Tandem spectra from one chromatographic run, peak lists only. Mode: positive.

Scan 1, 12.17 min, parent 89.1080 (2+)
72.0816=1000

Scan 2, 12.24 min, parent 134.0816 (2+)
71.0499=1000
74.0245=385
134.0814=274
88.0399=266
117.0549=119
88.0760=106
99.0447=69
116.0348=58
116.0711=25
58.9365=24
86.6435=23
79.2995=23
82.8650=22
79.2115=21

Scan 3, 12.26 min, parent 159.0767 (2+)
70.0660=1000
113.0714=640
159.0766=295
114.0554=128
115.0870=81
116.0711=36
86.0607=30
118.0867=21

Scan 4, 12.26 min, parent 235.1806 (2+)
86.0971=1000
235.1807=466
58.0660=52
120.0659=41
74.0608=34
217.0827=30

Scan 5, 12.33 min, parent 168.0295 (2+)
168.0294=1000
140.0344=502
94.0294=241
66.0346=42
122.0241=36
56.0505=25
78.0346=18
124.0393=11

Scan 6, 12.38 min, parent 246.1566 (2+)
246.1561=1000
70.0659=306
175.1191=180
229.1297=104
158.0922=64
114.0665=63
60.0565=49
187.1076=39
116.0713=36
84.0814=27
211.1189=25
72.0816=25
115.0868=23
71.0693=20
186.1239=18
112.0873=18
71.0498=10
78.5536=8

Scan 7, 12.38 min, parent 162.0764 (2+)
144.0655=1000
162.0760=951
97.0289=747
96.0451=398
115.0392=291
127.0392=273
69.0342=218
84.0453=184
60.0452=112
85.0290=103
145.0497=63
78.6506=54
98.0605=53
126.0548=53
72.0452=48
153.6106=48
85.9576=38
96.2259=37

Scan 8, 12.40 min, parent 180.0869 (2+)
162.0762=1000
144.0656=370
96.0450=137
97.0291=120
56.9656=117
127.0390=76
180.0873=62
97.9920=30
145.0497=29
115.0393=29
85.0289=28
79.2252=26
69.0346=26
84.0451=22
86.5598=22
72.7589=21
72.6311=20

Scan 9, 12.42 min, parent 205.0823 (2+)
134.0451=1000
130.0502=818
84.0451=749
76.0403=504
188.0549=411
205.0820=404
142.0505=363
187.1082=271
70.0661=185
158.0816=114
78.7144=89
82.2546=88
187.0720=81
75.3215=79
82.3118=78
86.0398=76
72.2966=76
88.0403=74

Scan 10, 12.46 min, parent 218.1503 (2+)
84.0815=1000
218.1503=742
129.1025=677
147.1130=645
130.0865=227
200.1398=116
201.1234=111
101.1079=78
183.1124=39
56.0505=25
155.1184=23

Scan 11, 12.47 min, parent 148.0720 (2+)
84.0451=1000
105.0663=515
102.0554=352
88.0401=346
130.0500=306
131.0454=188
85.0405=107
59.0613=100
56.0504=70
148.0721=63
85.0658=30
81.4450=25
85.1857=24
77.9380=22
78.0780=22
89.2207=21
81.5626=20
78.0040=20

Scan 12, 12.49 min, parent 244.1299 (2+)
84.0815=1000
244.1297=298
227.1028=183
129.1025=144
101.1079=128
209.0925=110
226.1551=91
70.0659=90
227.1393=86
147.1129=79
116.0708=58
56.0504=51
209.1273=42
139.0864=30
167.0818=25
85.0404=23
113.0346=22

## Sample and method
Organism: Homo sapiens
MS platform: Thermo Q Exactive HF hybrid Orbitrap
Preparation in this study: Stool polar metabolite extraction at 10 mg/mL; HILIC (SeQuant ZIC-pHILIC) LC-MS/MS on Thermo Q Exactive HF with data-dependent acquisition.
Study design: Global polar stool metabolomics in children at high risk of peanut allergy, comparing those who developed peanut allergy with those who stayed tolerant. Stool was sampled in infancy and again in mid-childhood from the same children.
Time: infancy
Material: feces
Clinical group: peanut allergic
Run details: chromatography: HILIC; SeQuant ZIC-pHILIC (150 x 2.1 mm,5um)
Title: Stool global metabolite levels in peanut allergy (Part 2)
